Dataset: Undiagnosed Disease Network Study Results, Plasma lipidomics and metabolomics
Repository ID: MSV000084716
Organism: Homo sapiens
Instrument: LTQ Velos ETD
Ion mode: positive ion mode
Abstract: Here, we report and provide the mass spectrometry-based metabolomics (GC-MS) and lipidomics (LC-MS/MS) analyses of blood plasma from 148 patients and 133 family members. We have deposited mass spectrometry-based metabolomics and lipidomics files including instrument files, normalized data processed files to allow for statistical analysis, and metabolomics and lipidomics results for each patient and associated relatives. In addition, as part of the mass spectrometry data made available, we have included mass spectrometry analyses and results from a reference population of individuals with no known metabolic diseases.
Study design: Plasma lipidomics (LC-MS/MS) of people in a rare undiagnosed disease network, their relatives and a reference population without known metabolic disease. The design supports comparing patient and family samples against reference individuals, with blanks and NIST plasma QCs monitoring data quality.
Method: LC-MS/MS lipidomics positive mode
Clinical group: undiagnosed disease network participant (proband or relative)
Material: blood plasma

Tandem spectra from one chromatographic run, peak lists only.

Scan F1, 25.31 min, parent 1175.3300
data = {1057.9502: 100, 1156.4431: 84, 501.5394: 70, 855.8422: 68, 1059.3466: 62, 922.5167: 59, 757.7900: 52, 490.1303: 39, 1117.2150: 37, 1042.9370: 35, 854.7073: 31, 1157.9421: 26, 1043.9528: 24, 1148.7831: 23, 1159.4705: 22, 1126.4197: 22, 1098.3702: 21, 829.6237: 19, 355.1387: 19, 1136.6869: 16, 932.9889: 15, 1131.6084: 13}

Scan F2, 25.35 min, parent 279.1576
data = {149.0230: 100}

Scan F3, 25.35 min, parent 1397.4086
data = {237.0787: 100, 238.0779: 17, 239.0742: 11, 710.9417: 6, 225.0409: 6, 148.1365: 6, 1147.0848: 5, 1162.1866: 5, 1237.8582: 5, 223.0639: 5, 1071.4695: 5, 1164.6675: 5, 397.4879: 5, 518.9532: 5, 250.7236: 5, 830.1338: 5, 448.7260: 5, 349.8429: 4, 1112.3567: 4}

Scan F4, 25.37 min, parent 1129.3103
data = {221.0838: 100, 281.0507: 98, 355.0689: 85, 341.0168: 83, 149.0445: 64, 299.0611: 49, 225.0423: 47, 147.0650: 36, 207.0325: 34, 342.0177: 30, 266.9982: 30, 359.0258: 30, 356.0688: 29, 357.0680: 28, 415.0360: 27, 343.0154: 27, 222.0849: 26, 285.0089: 26, 282.0518: 23, 400.9853: 19, 283.0464: 16, 239.0963: 15}

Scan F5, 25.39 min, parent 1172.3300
data = {1154.6937: 100, 1128.8082: 60, 867.8962: 55, 1115.6622: 52, 919.5821: 45, 1010.4786: 35, 1121.6531: 35, 1118.9279: 29, 1142.3929: 23}

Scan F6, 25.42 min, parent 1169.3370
data = {1151.1047: 100, 1151.9435: 68, 749.6060: 44, 1061.8748: 42, 1095.1226: 41, 1121.2659: 39, 1109.7837: 32, 1126.7622: 28, 1113.2847: 27, 895.0312: 22, 888.0207: 21, 1084.9576: 21, 1080.8118: 20, 1111.8185: 15, 953.9474: 14, 1078.9657: 13, 967.6017: 12, 348.8211: 12, 913.7486: 12, 916.7806: 11, 575.6996: 11, 1138.6907: 9}

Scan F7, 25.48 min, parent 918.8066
data = {637.4785: 100, 639.4946: 46, 319.2235: 45, 317.2077: 44, 635.4622: 11, 623.4951: 10, 601.5216: 10, 603.5263: 7, 95.0851: 7, 615.5004: 6, 321.2398: 5, 621.4748: 5, 638.4755: 5, 109.1013: 5, 619.5222: 4, 93.0695: 4, 618.5265: 4, 184.0722: 4, 602.5156: 3, 759.2535: 3, 641.4960: 3, 252.2744: 3}

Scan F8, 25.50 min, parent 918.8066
data = {637.4088: 100, 639.4044: 56, 883.6886: 54, 619.4210: 44, 901.5289: 42, 621.4406: 34, 618.4736: 34, 601.4669: 26, 603.4507: 26, 319.1501: 20, 620.4348: 19, 623.4252: 17, 602.4557: 17, 617.3624: 16, 317.1269: 12, 605.4920: 7, 635.4291: 7, 604.4131: 6, 833.5250: 5, 625.4119: 5, 638.4040: 5, 636.4460: 5}

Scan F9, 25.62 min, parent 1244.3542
data = {1206.8140: 100, 1227.1732: 52, 546.1515: 47, 1111.9689: 34, 896.9103: 22, 953.9271: 14}

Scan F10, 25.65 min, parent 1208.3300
data = {431.0417: 100, 432.0528: 73, 357.0290: 68, 430.0305: 51, 433.0249: 51, 356.0298: 50, 429.0188: 50, 343.0630: 50, 281.0039: 49, 355.0360: 46, 505.0259: 39, 506.0606: 38, 282.9894: 38, 282.0263: 36, 507.0764: 34, 1190.9769: 33, 358.0060: 33, 283.9630: 29, 342.0491: 29, 504.0980: 27, 358.9910: 23, 344.0283: 21}

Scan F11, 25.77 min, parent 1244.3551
data = {1226.6804: 100, 1227.8185: 73, 897.6411: 65, 501.4916: 47, 995.6364: 43, 649.2908: 26, 999.0150: 26, 1236.4355: 22, 899.7560: 18, 1225.0800: 16, 1207.3416: 12, 1203.4808: 6}

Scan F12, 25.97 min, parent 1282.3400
data = {357.0812: 100, 355.1332: 79, 431.0417: 73, 281.0373: 66, 356.0596: 63, 358.0967: 62, 430.1019: 60, 429.1603: 59, 506.1356: 49, 433.1696: 47, 504.1728: 44, 359.0890: 40, 432.1257: 40, 283.0491: 38, 505.1882: 37, 507.1068: 36, 343.0010: 34, 342.1002: 28, 282.0868: 24, 1265.0504: 23, 341.1241: 23, 417.0602: 22}

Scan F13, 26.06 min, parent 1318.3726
data = {1257.3932: 100, 1291.0328: 70, 1304.7206: 62, 1301.9230: 56, 1260.7864: 50, 1277.3909: 30, 1202.7876: 26, 756.4922: 16, 358.3913: 14, 923.6546: 13, 1208.0529: 12}

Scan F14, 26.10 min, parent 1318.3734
data = {1300.5042: 100, 1268.8921: 85, 1302.0792: 63, 1067.3164: 40, 1265.0554: 34, 720.3598: 29, 1259.8942: 28, 493.9882: 25, 1280.7662: 25, 1234.7227: 23, 913.8945: 17, 1231.1525: 15, 1203.3345: 11}

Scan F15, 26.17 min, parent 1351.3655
data = {221.0838: 100, 281.0504: 92, 341.0170: 77, 149.0444: 61, 355.0688: 57, 225.0423: 55, 299.0607: 40, 207.0319: 40, 147.0651: 39, 285.0089: 33, 266.9984: 31, 359.0271: 30, 282.0507: 25, 342.0175: 24, 239.0947: 21, 356.0686: 21, 415.0349: 17, 400.9833: 16, 222.0852: 15, 326.9649: 14, 357.0667: 14, 344.9750: 12}

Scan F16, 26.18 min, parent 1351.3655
data = {221.0838: 100, 281.0503: 98, 341.0169: 75, 355.0687: 59, 149.0445: 58, 225.0423: 54, 299.0607: 51, 207.0315: 43, 147.0652: 40, 359.0271: 35, 285.0088: 33, 266.9984: 31, 282.0511: 27, 356.0698: 22, 342.0176: 22, 415.0362: 21, 400.9834: 20, 239.0939: 17, 326.9651: 16, 222.0848: 13, 344.9755: 12, 300.0611: 12}

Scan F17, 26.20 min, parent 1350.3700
data = {429.0507: 100, 355.0665: 89, 341.0479: 41, 503.0886: 34, 281.0477: 23, 324.9887: 19, 415.0075: 8, 327.0797: 8, 369.1383: 5, 577.0771: 4, 358.9966: 3, 295.1378: 2, 502.4445: 2, 1317.2100: 2, 1095.2793: 2, 1333.3583: 1, 401.0659: 1, 651.0457: 1, 345.0157: 1, 1316.3220: 1}

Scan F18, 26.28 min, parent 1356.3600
data = {221.0845: 100, 147.0647: 81, 283.0488: 76, 281.0507: 73, 282.0520: 71, 225.0428: 65, 149.0442: 65, 343.0145: 60, 223.0798: 49, 299.0606: 47, 341.0152: 46, 355.0670: 45, 1035.4312: 44, 130.1381: 44, 629.3773: 44, 314.7141: 43, 1241.6078: 43, 285.0132: 43, 690.3260: 41, 135.0443: 40, 677.6530: 37, 359.0642: 37}

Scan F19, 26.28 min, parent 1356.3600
data = {431.0522: 100, 357.0864: 80, 356.0628: 66, 355.1086: 57, 429.0714: 49, 430.0362: 47, 432.0939: 46, 343.0426: 45, 433.0300: 35, 340.9616: 35, 505.1174: 31, 358.1060: 28, 281.0737: 25, 283.0813: 24, 341.9778: 22, 359.0748: 20, 507.0480: 19, 506.0429: 19, 503.1247: 17, 328.0404: 17, 1339.2489: 13, 344.0419: 12}

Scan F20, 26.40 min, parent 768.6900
data = {494.3844: 100, 495.3798: 98, 579.4717: 95, 468.3773: 88, 469.3646: 72, 578.4905: 58, 467.3775: 35, 493.4370: 33, 551.4490: 30, 523.4103: 27, 751.6094: 26, 522.4089: 25, 550.4464: 22, 577.4691: 15, 497.4075: 12, 496.4118: 11, 521.3990: 8, 525.5123: 7, 750.6238: 7, 524.4562: 6, 549.3744: 6, 466.3804: 4}

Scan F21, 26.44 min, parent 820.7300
data = {803.7105: 100, 603.5170: 72, 522.4897: 71, 523.4661: 65, 521.4838: 63, 602.5362: 43, 520.4763: 41, 575.5067: 28, 547.4672: 26, 549.4854: 19, 574.4830: 19, 519.4776: 16, 548.4899: 15, 546.4730: 15, 785.6847: 15, 577.4951: 13, 601.5599: 11, 576.5121: 10, 545.4846: 5, 573.4570: 5, 802.7601: 4, 605.5288: 2}

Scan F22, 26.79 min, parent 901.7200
data = {901.7101: 100, 621.5048: 27, 623.4816: 24, 619.4841: 22, 645.4789: 7, 597.4848: 6, 622.4891: 4, 624.5049: 3, 620.5485: 3, 599.5055: 2, 601.5326: 2, 883.7503: 2, 595.4473: 1, 884.8058: 1, 625.5591: 1, 598.5108: 1, 646.4507: 1, 647.4892: 1, 602.4965: 1, 600.5518: 1, 603.5217: 1, 673.5077: 1}

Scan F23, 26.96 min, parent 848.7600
data = {831.6938: 100, 549.4761: 73, 551.4550: 70, 550.4606: 69, 603.4851: 66, 548.4598: 54, 575.4661: 53, 602.5155: 53, 574.4893: 40, 577.4687: 38, 576.4783: 32, 547.4502: 19, 813.7391: 16, 601.5135: 13, 573.4606: 10, 830.7375: 8, 605.5933: 5, 604.5015: 4, 578.5463: 2, 579.5207: 2, 264.2833: 1}

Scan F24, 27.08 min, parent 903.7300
data = {623.4747: 100, 621.4745: 66, 885.7548: 11, 601.5131: 11, 603.5118: 5, 599.5093: 5, 622.6689: 4, 602.5125: 4, 886.7030: 4, 604.4850: 4, 625.4652: 4, 624.4501: 3, 605.5250: 3, 600.5937: 2, 885.0881: 1, 606.5068: 1}

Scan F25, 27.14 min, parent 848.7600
data = {575.4143: 100, 831.5732: 99, 574.4158: 63, 551.3948: 47, 550.4053: 39, 549.4089: 32, 603.5160: 30, 553.3961: 29, 552.4164: 27, 577.4478: 26, 813.5992: 26, 602.4567: 21, 548.3995: 21, 573.3920: 19, 576.4337: 19, 579.4841: 9, 578.4406: 8, 547.3841: 8, 601.4916: 6, 605.5243: 5, 604.4362: 5, 261.2085: 3}

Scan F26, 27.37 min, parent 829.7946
data = {570.5455: 100, 523.4707: 46, 225.2207: 11, 272.2961: 9, 95.0850: 6, 109.1008: 4, 123.1166: 3, 299.2570: 3, 135.1165: 2, 121.1005: 2, 254.2858: 2, 97.1009: 2, 137.1321: 2, 111.1163: 1, 149.1319: 1, 151.1471: 1, 569.5307: 1}

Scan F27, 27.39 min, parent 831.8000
data = {572.5238: 100, 571.5482: 88, 524.4536: 36, 525.4514: 34, 570.5710: 26, 523.4525: 13, 814.6995: 9, 575.4264: 9, 549.4366: 6, 603.5616: 6, 813.7599: 2, 577.4064: 2, 569.5673: 1}

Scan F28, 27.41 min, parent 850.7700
data = {550.4683: 100, 551.4447: 96, 577.4724: 62, 576.4913: 46, 579.4649: 37, 549.4576: 33, 578.4798: 33, 605.4874: 31, 833.6066: 30, 604.4757: 25, 575.4548: 12, 603.5079: 6, 552.4380: 2, 553.4648: 2, 815.7098: 2}

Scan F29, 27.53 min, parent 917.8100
data = {619.3444: 100, 621.6299: 58, 899.8015: 56, 900.7278: 54, 647.3716: 50, 635.3914: 41, 613.4584: 25, 577.1581: 24, 617.5632: 24, 605.6344: 24, 625.5055: 23, 578.5679: 21, 633.0464: 18, 661.4540: 18, 618.4252: 16, 333.0990: 15, 631.5539: 14, 653.4409: 14, 541.3925: 13, 323.2025: 13, 857.3929: 12, 551.3737: 12}

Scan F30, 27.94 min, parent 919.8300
data = {604.4321: 100, 901.7654: 49, 902.7214: 29, 577.6786: 23, 603.5381: 22, 640.5957: 20, 637.5812: 20, 795.3798: 19, 859.6922: 15, 639.4609: 14, 595.3984: 12, 599.5393: 11, 442.4210: 10, 588.4123: 10, 490.8221: 9, 583.5931: 9, 890.4241: 8, 605.4625: 8, 624.8098: 7, 631.8278: 7, 634.7067: 6, 667.2670: 6}
